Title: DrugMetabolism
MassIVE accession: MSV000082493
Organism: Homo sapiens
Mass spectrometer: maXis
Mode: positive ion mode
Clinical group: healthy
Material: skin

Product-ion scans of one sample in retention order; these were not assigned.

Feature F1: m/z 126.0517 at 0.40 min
strong (>30%): 126.0504
medium (5-30%): 84.9537 99.0344
weak (<5%): 108.0409 83.0083 111.0279

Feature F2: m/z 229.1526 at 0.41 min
strong (>30%): 229.1547
medium (5-30%): 142.0807 149.0571 105.0282 149.0040 193.9038 164.0321 193.1614 143.0695
weak (<5%): 200.0346 138.0500 178.9958 153.9590 166.1154 173.0065 139.0153 168.0727 210.1143 117.9313 185.9867 137.0767 204.0262 204.9647

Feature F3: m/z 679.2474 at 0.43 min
strong (>30%): 365.1369 337.1003
medium (5-30%): 338.1069 366.1378 446.0082 365.0688 595.6431 560.9652 440.9107 545.0503
weak (<5%): 359.0877 440.0114 330.7793 501.0575 578.1122 508.5298 262.9098 399.1135 467.0634 335.0991 188.0838 463.9557 367.2564 416.9261 406.8992 241.0679 528.4985 634.1261

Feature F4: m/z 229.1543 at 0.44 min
strong (>30%): 229.1553
medium (5-30%): 149.0545
weak (<5%): 184.0589 204.9688 186.9529 129.9764 172.9460 217.1407 207.0177 142.0628 146.9562 167.0678 167.9724 176.9705 211.0748 170.0195 212.1326

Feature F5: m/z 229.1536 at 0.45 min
strong (>30%): 229.1534
medium (5-30%): 149.0598 142.0838
weak (<5%): 150.0532 127.1020 86.0899 105.0292 113.0530 130.9979 145.9515 153.0962 127.0351 196.0795 197.0161 209.1502 204.9517 149.0395 166.9666 207.0171 163.9380

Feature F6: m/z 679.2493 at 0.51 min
strong (>30%): 365.1349 337.1044 366.1393
medium (5-30%): 338.1084 367.1393 337.0620 581.9494 443.5286 667.2052 641.0258 215.9943 371.0924 392.1595 229.0757 552.4607 311.0091 513.9841 542.0217 602.0387
weak (<5%): 448.9881 491.9074 560.1412 296.8685 622.0127 337.2619 343.0434 336.6522 440.9683

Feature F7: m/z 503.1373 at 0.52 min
strong (>30%): 503.1393
medium (5-30%): 341.0783 337.1058 359.0134 433.0051 340.0830 371.0513 145.0448 163.0480 233.0651 339.1082 319.1729 148.0540 197.0466 171.0618 273.0143 365.0258 406.1251 134.9956 189.0629 311.0068 419.1021 423.1719 206.9894 259.2818 376.9957 387.0162 215.0209

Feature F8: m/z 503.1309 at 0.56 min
strong (>30%): 341.0806 337.1050 441.0971 312.9161
medium (5-30%): 308.0520 335.0017 356.0271 365.1461 382.0158 181.0415 291.1332 256.0540 290.9177 463.0990 405.1136 156.0598 168.9805 387.1304 392.0403 443.0398 180.0293 355.9959 285.0994 309.9968 401.0960 403.0815 494.9452 403.0500

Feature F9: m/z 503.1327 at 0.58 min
strong (>30%): 503.1358
medium (5-30%): 341.0891 260.0533 334.0117 326.9793 396.8320 342.0985 409.9043 168.0676 460.0214 253.8815 388.9446 402.4898 133.9795 307.0410 348.1664 435.4945 233.0686 442.0529 501.1969 313.0369 378.9061 199.0986 410.0255
weak (<5%): 412.8630 439.9053 471.0633

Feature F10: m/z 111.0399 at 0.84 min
strong (>30%): 111.0391
medium (5-30%): 98.5079 109.5103

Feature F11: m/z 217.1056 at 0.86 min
strong (>30%): 217.1043
medium (5-30%): 139.0811 181.0795 133.0115 147.0199 194.9392 168.9659 180.0198 132.9883
weak (<5%): 172.9344 160.9864 191.9603 215.0202

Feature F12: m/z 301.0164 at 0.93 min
strong (>30%): 221.0580
medium (5-30%): 222.0613 186.0896 301.0137 223.0567 185.0804
weak (<5%): 271.9746 205.9649 274.0594 281.0216 77.0574 165.0910 204.0285 236.0543 299.1312 184.0624 204.0550 97.0965 164.9147 155.0223 299.1707 117.9918 282.0560 239.1258 247.1545 283.0241

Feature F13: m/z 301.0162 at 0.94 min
strong (>30%): 221.0587
medium (5-30%): 301.0131 223.0566 186.0887 185.0800 222.0608
weak (<5%): 204.0363 223.9815 211.9337 221.1290 283.0250 231.9918 244.0891 265.0211 180.0316 187.0916 195.0651 219.0409 255.0559 206.0280 234.0533 265.0688

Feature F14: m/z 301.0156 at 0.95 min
strong (>30%): 221.0573
medium (5-30%): 301.0155 223.0565 186.0876 222.0621 185.0779
weak (<5%): 283.1401 142.0477 173.0629 219.0422 271.2617 157.0754 215.0763

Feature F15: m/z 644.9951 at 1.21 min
strong (>30%): 337.1020 142.9449 321.0856 361.8655 466.4474 527.2050 547.1816 552.6378 513.1907 553.6359 546.9104
medium (5-30%): 435.9795 445.0073 166.0818 287.0391 384.8853 545.5869 557.9124

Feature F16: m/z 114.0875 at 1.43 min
strong (>30%): 114.0885
medium (5-30%): 90.9429 108.9527 105.0346 104.9819

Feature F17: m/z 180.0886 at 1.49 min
strong (>30%): 180.0905 171.0831
medium (5-30%): 143.0980 144.0612 151.0673 125.0937 139.9678 162.0836 127.0441 171.9834 144.0952 83.0448 156.9725 157.9734
weak (<5%): 140.9458 175.0279

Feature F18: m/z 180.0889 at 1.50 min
strong (>30%): 171.0834 180.0894
medium (5-30%): 162.0778 172.0936 118.0466 144.1070 143.1023
weak (<5%): 171.9511 151.0709 153.0652 155.0389 150.0577 161.0632 173.0436 177.9759

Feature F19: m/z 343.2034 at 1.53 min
strong (>30%): 183.0971
medium (5-30%): 163.0711 184.1015
weak (<5%): 105.0295 164.0796

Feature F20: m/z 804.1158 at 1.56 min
strong (>30%): 183.0971
medium (5-30%): 184.0995 644.0043 645.0163 181.0813 418.4413 708.3829
weak (<5%): 201.1131 782.6321 617.1076 692.9061 552.0092 556.7342 635.4412 801.1805 403.0976 285.0204 452.9788 492.0369 665.0237 549.0224 634.4774 653.4552 371.9675 622.0535 747.3268

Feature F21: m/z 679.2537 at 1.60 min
strong (>30%): 365.1364
medium (5-30%): 337.1086 366.1443 338.1107 496.9360 135.0377 521.8943
weak (<5%): 575.0101 143.1000 369.1167 185.9954 279.2273 296.8929 465.9614 472.1180 601.8964 265.0005 548.8666 636.0668

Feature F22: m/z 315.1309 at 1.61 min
strong (>30%): 149.0576
medium (5-30%): 150.0615 105.0286
weak (<5%): 215.0250 163.0328 243.0130

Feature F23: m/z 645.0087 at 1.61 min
strong (>30%): 337.0987 602.0233 444.9081 453.4351 493.8246 543.0797 149.0583 156.0355 376.8326 297.0409 333.2082 516.9404 296.0342 315.1149 488.9063 234.0762 490.9426 510.8131 600.1144 418.8627 540.8348

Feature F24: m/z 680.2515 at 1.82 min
strong (>30%): 365.1361 337.1008 366.1398
medium (5-30%): 338.1116 533.9127 367.1448 466.0472 414.4976 339.1032 366.0546 545.0887
weak (<5%): 143.1008 447.0783 464.0880 563.0070 633.1901 479.0030 650.4828 498.8902 455.0912 493.0129 545.9515 622.0196 418.9240 186.9172 639.8687

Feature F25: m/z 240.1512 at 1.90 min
strong (>30%): 89.0544 133.0816 177.1081
medium (5-30%): 163.0726 151.0900 240.1504 163.1013 91.0687 193.9291 221.1386 195.0622
weak (<5%): 140.0518 195.1587 229.0472 181.0476 205.1696 195.1205 153.0584 164.0632 228.9887 87.0392 169.0814 209.0453 194.0479 237.7699 90.0598 107.0663 178.1172

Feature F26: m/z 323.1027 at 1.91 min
strong (>30%): 277.0938
medium (5-30%): 207.0531 278.0953 251.0836 277.1315 295.1130 217.1048 237.0232 158.0463 278.0526 225.0654 279.1042 300.0921 191.0241 233.2049 183.0286 293.9385 209.9090 226.0633 285.0242 120.0721 175.0255 245.0401 260.8998 291.9442 296.0996 321.1627 215.0183

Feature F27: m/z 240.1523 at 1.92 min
strong (>30%): 89.0543 133.0829
medium (5-30%): 240.1522 151.0950 177.1116 163.0688 90.0573 195.1172
weak (<5%): 137.0557 134.0886 221.0761 105.0316 183.0671 196.1238 91.0600 139.0486 164.0713 180.0711 215.0218 87.0379 157.1573 159.9543 195.0600 159.0199 179.1018 193.0558 196.2183 195.9383

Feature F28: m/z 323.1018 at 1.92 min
strong (>30%): 277.0957
medium (5-30%): 278.0981 251.0791 189.0401 295.1116 207.0527 289.9702 113.0662 233.0722 252.0699 133.0777 321.1639 181.0379 301.0412 266.0391 121.0989 210.2027 228.9841 145.0129 207.0124
weak (<5%): 176.9737 250.0473 265.1408 321.1213 149.0139 163.0236 209.0779 235.0361

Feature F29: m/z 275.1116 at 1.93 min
strong (>30%): 275.1099
medium (5-30%): 144.0989 249.0664 123.0773 228.0803 254.9470 232.0471 243.0070
weak (<5%): 256.0553 259.1288 263.0034 207.0816 267.0017 142.9360

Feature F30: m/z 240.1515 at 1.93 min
strong (>30%): 89.0550 133.0827
medium (5-30%): 151.0927 177.1072 240.1495 163.0738
weak (<5%): 195.1197 107.0636 90.0610 134.0868 225.0836 109.0224 194.0474 87.0473 199.0651

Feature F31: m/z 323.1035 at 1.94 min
strong (>30%): 277.0945 251.0786
medium (5-30%): 233.0694 207.0539 189.0358 278.0917 323.1064 181.0447 231.0541 248.0544 321.1617 275.0813 283.0188 311.0612 164.9795 219.0755 314.8988 295.1096 305.0788
weak (<5%): 231.1380 234.0501 179.0046 244.9542 249.0840 279.0920 218.9390 257.1491 297.2352

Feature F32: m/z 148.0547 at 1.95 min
strong (>30%): 130.0051 105.0309 139.0465 131.0869 133.0232 124.0075 137.0072 95.0418 123.9592

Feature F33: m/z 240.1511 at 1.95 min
strong (>30%): 89.0551 133.0812 163.0734
medium (5-30%): 177.1065 107.0590 151.0231 151.0931 240.1525 153.0940 180.0604 155.0238 196.1724 195.1157
weak (<5%): 194.9970 224.1360 175.0276 237.0289 90.0611 125.0953 220.8734 173.0040

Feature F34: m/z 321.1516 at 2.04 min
strong (>30%): 321.1509 303.1391
medium (5-30%): 183.0912 304.1427 173.0839 291.9495 239.0314 261.1192 141.0842 139.0344 214.9346 313.1563 264.1096
weak (<5%): 81.0296 254.9115 105.0272 268.0796 250.8981 157.0602

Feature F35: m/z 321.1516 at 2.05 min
strong (>30%): 321.1530 303.1417
medium (5-30%): 231.1860
weak (<5%): 164.0294 101.0567 293.9349 276.0768 137.0575 304.1382 298.8669 305.1427 246.0384 248.0333 142.0903 160.9507 181.0474 192.9990 83.0107 174.0914 198.0546 261.0875 284.2430 303.0843 319.1549 178.0469 223.1219 246.9746 245.0392

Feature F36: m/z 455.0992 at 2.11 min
strong (>30%): 139.0372 365.0535 291.0876
medium (5-30%): 347.0412 319.0613 310.0621 215.0212 165.0545 284.1626 366.0623 377.0532 255.0214 293.0439 322.0793 328.0656 292.0979 163.0335 252.0407 85.0562 236.0405 313.0000 355.0502 409.2376 379.0777 327.0445 453.1332 190.0503 207.0546

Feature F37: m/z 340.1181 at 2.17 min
strong (>30%): 322.1068 338.1088
medium (5-30%): 323.1109 340.1187 163.0709 337.1024 213.0556 283.1780
weak (<5%): 289.0716 217.0205 333.2094 257.0530 328.0375 338.1615 161.0631 212.0673 251.0795 256.7395 308.0880 312.9767 321.3114 167.0714 208.9747 323.0526 181.0483 254.0792 305.0657 324.1102

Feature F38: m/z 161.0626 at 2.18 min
strong (>30%): 161.0627
medium (5-30%): 139.0491 148.0545
weak (<5%): 117.0349 145.0111 126.0433 143.0750 128.0369 135.0462 85.0602 143.0334

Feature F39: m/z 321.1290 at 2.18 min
strong (>30%): 319.1368
medium (5-30%): 261.1264
weak (<5%): 277.0954 278.1446 318.0862 223.9928 121.0593 178.9940 161.0620 319.2372 201.0834 125.0787 216.1484 265.0297 287.9527 308.1223

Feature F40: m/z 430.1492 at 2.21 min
strong (>30%): 430.1473
medium (5-30%): 278.1037 403.0813 369.1595 369.1181 123.0386 255.1187 325.6964 150.0390 221.7438 282.0098 211.0594 258.0861 261.0714 268.0731 153.0382 185.0770 283.0784 314.0696 410.1519 100.0336 114.0481 267.1018 269.1888
weak (<5%): 127.0354 276.0994 203.0921 241.0135

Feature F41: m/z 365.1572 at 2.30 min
strong (>30%): 363.1624
medium (5-30%): 305.1651
weak (<5%): 208.0889 307.1658 268.1091 339.0286 187.0747 237.0261 321.1128 251.0869 321.0721 329.1373 243.0537 309.0699 303.1123 319.1226 322.1360 324.0352 335.1351 362.3828 267.0942 311.0908 330.9536 115.0333 253.0501 281.9279 327.1186

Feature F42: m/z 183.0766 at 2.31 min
strong (>30%): 183.0762
medium (5-30%): 161.0637
weak (<5%): 109.0984 177.9812 159.9688 181.0353 98.9749 119.0819 139.0444 141.9541 90.9409 102.9426 118.0366 155.0610 179.9567 93.0603 126.0395 157.0098 95.0816 156.1403

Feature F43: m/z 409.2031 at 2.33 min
strong (>30%): 409.2040
medium (5-30%): 391.1897 407.1895 392.1909
weak (<5%): 346.2177 211.0905 264.0522 274.0702 288.1409 195.0159 202.1183 351.0604 379.1512 321.1292 381.0949 375.1504 407.2999 233.0830 345.0520 358.1574 131.0009 392.1379 238.0119 275.0227 343.0909 394.0654 173.0947 250.0595

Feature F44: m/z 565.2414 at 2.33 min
strong (>30%): 251.1253
medium (5-30%): 337.1034 252.1338 217.0748 457.2568 253.1028 415.1100 563.1531 264.0020 465.1043 328.0877 283.1448 337.1462 137.0242 396.0361 514.5229 546.0912 547.1296
weak (<5%): 123.0363 313.0379 351.0504 365.1314 256.1009 261.1071 281.0958 369.0234 413.1215 349.0689

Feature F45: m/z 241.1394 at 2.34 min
strong (>30%): 241.1397
medium (5-30%): 200.0366 166.0494 150.0578 193.9888 213.0534
weak (<5%): 142.1241 99.0386 181.0470 197.0467

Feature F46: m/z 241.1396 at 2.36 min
strong (>30%): 241.1402
medium (5-30%): 223.1059 132.1022 126.0485 199.0278 165.0728 171.1231 153.0714 220.0706 147.1138 179.1063 181.0502 212.0236 114.0444
weak (<5%): 225.0977 189.1104 223.1376

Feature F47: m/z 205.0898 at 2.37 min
strong (>30%): 205.0902
medium (5-30%): 183.0760 161.0614
weak (<5%): 189.0483 184.0755 148.0582 194.0558 119.0782 163.0302 105.0335 181.0456 184.0197 125.0311 174.0723 190.0428 195.0684 164.0391

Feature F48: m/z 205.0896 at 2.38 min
strong (>30%): 205.0895
medium (5-30%): 183.0768 161.0602
weak (<5%): 163.0210 148.0549 187.0951 193.0987 159.0953 105.0301 189.0395 192.1148 139.0477 151.1520 191.0073 89.0534 158.0388 141.0900 153.0522 197.0153 118.9986 188.0745 183.0531

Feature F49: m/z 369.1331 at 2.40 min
strong (>30%): 369.1292
medium (5-30%): 133.0829 89.0538 177.1081
weak (<5%): 367.1380 312.0770 137.0942 197.0153 363.1319 328.9994 324.1360 327.0435 349.1714 179.0050 217.0840 103.0742 247.1008 223.9612 351.1378 359.1185 156.0145 349.0867 350.1122 367.2462 311.0601 107.0441 282.1610 353.3164

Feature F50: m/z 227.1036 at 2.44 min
strong (>30%): 227.1027
medium (5-30%): 205.0885 183.0761
weak (<5%): 161.0622 207.0519 166.0261 211.1685 89.0546 157.0031 123.0733 196.0818 184.0797 139.0508 164.0287 181.0275 217.0414 174.9699 199.0289 145.0193 160.0641 225.0614 140.0443 167.0638 168.1119 186.9627 212.1048 125.0560 149.0064

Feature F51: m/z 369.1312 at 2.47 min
strong (>30%): 369.1321
medium (5-30%): 249.1075 351.1222 367.1119 133.0881
weak (<5%): 367.2183 367.1728 261.0715 85.0589 195.0779 139.0728 145.0500 301.1487 205.0094 231.1602 239.1442 306.9939 351.2068 123.0377 147.1352 293.1122 250.0813 356.1146 267.0165 342.0455 151.1124 258.0705 351.0832
